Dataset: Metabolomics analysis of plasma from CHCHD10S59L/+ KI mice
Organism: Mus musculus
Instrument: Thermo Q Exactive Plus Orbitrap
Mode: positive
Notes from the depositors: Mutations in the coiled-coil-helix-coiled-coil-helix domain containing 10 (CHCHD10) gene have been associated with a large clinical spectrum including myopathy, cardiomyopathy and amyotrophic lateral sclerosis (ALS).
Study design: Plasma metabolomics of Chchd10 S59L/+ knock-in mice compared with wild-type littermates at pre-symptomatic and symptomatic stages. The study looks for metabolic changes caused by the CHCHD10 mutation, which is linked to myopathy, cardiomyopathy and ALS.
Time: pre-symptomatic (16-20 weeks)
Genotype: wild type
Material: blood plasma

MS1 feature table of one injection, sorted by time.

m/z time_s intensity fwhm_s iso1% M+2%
83.061 447 1.1e6 2 - -
758.535 447 4.9e5 5 - -
86.909 447 4.7e5 1 - -
385.771 447 2.8e5 4 61 -
812.516 447 1.3e6 9 46 19
842.594 447 3.8e5 6 52 -
388.297 447 2.8e5 3 27 -
756.556 448 1.2e6 6 51 -
752.489 448 2.4e5 3 48 -
776.581 448 1.9e6 7 39 -
84.912 448 1.4e6 5 - -
824.485 448 4.3e5 3 47 -
86.909 448 5.6e5 3 - -
787.535 449 1.8e6 3 - -
832.572 449 1.3e6 19 47 -
746.535 449 4.0e5 4 43 -
840.578 449 4.4e5 7 54 -
418.314 449 4.4e5 6 - -
856.547 450 7.4e5 6 45 23
86.061 450 6.6e5 2 - -
61.041 450 3.8e5 5 - -
121.106 450 5.5e5 5 - -
400.795 450 3.6e5 7 - -
74.097 451 6.5e5 5 - -
247.174 451 3.1e5 5 - -
820.539 452 2.9e5 13 - -
325.249 452 4.7e5 5 - -
321.218 452 7.7e5 4 18 -
164.128 452 4.0e5 5 - -
826.528 454 6.2e5 7 49 -
86.061 454 5.9e5 5 - -
804.578 454 5.3e5 5 46 -
842.524 454 4.7e5 8 - -
273.218 454 2.7e5 5 - -
650.477 454 7.1e5 3 36 10
482.325 454 3.1e5 3 - -
843.528 454 2.6e5 6 - -
720.484 455 7.1e5 7 40 -
141.959 455 6.9e5 6 - -
750.604 456 4.6e5 3 49 12
404.298 456 6.4e5 6 53 -
674.478 456 3.1e5 6 44 -
802.526 456 1.1e6 9 52 -
812.545 457 1.9e6 6 49 -
386.779 457 6.2e5 7 51 -
496.318 457 4.4e5 3 35 -
86.097 457 3.1e5 1 - -
856.575 457 5.1e5 5 - -
534.274 458 3.1e5 3 27 -
518.300 458 2.5e5 3 33 -
112.076 458 6.0e5 20 - -
86.097 458 4.5e5 1 - -
86.061 458 6.1e5 2 - -
154.098 459 5.3e5 4 9 -
86.097 460 5.9e5 4 - -
567.239 460 9.1e5 6 34 6
706.467 460 5.7e5 5 44 -
325.166 460 3.6e5 5 43 -
712.457 460 3.0e5 4 45 -
746.499 460 1.2e6 3 46 12
706.503 461 2.9e5 4 46 -
714.473 462 8.5e5 3 - -
734.494 462 2.7e5 8 - -
790.529 462 2.5e5 2 44 -
733.487 463 9.1e5 4 - -
380.257 463 3.4e5 4 22 -
715.476 463 3.3e5 3 - -
770.439 463 3.2e5 4 45 19
692.452 463 1.2e6 4 38 10
622.446 463 1.0e6 3 41 8
834.588 464 1.1e6 3 46 14
716.488 464 8.8e5 4 43 -
730.468 464 6.2e5 5 37 -
462.334 465 8.2e5 4 27 5
484.316 465 5.6e5 4 28 -
500.290 465 4.6e5 4 31 -
828.543 466 1.6e6 6 44 -
131.082 466 1.3e6 8 - -
708.483 466 1.3e6 3 40 8
704.488 467 1.7e6 4 44 -
728.489 467 3.6e5 4 47 -
702.473 468 4.0e5 8 43 -
844.539 468 4.0e5 14 - -
374.281 469 1.9e6 4 24 4
756.424 469 2.9e5 3 42 -
678.437 469 6.9e5 5 - -
112.076 470 6.3e5 11 - -
679.440 470 2.8e5 4 - -
686.441 471 9.9e5 4 42 -
240.102 471 5.3e5 4 18 -
742.408 471 5.0e5 4 43 18
692.488 471 3.4e5 5 - -
282.120 472 1.3e6 4 11 -
744.483 472 3.5e5 5 48 30
567.239 472 3.1e5 6 30 -
392.291 472 2.5e5 4 27 -
70.066 472 3.2e5 38 - -
114.092 473 4.5e5 2 - -
382.307 474 3.4e5 3 23 -
688.457 475 1.3e6 5 38 -
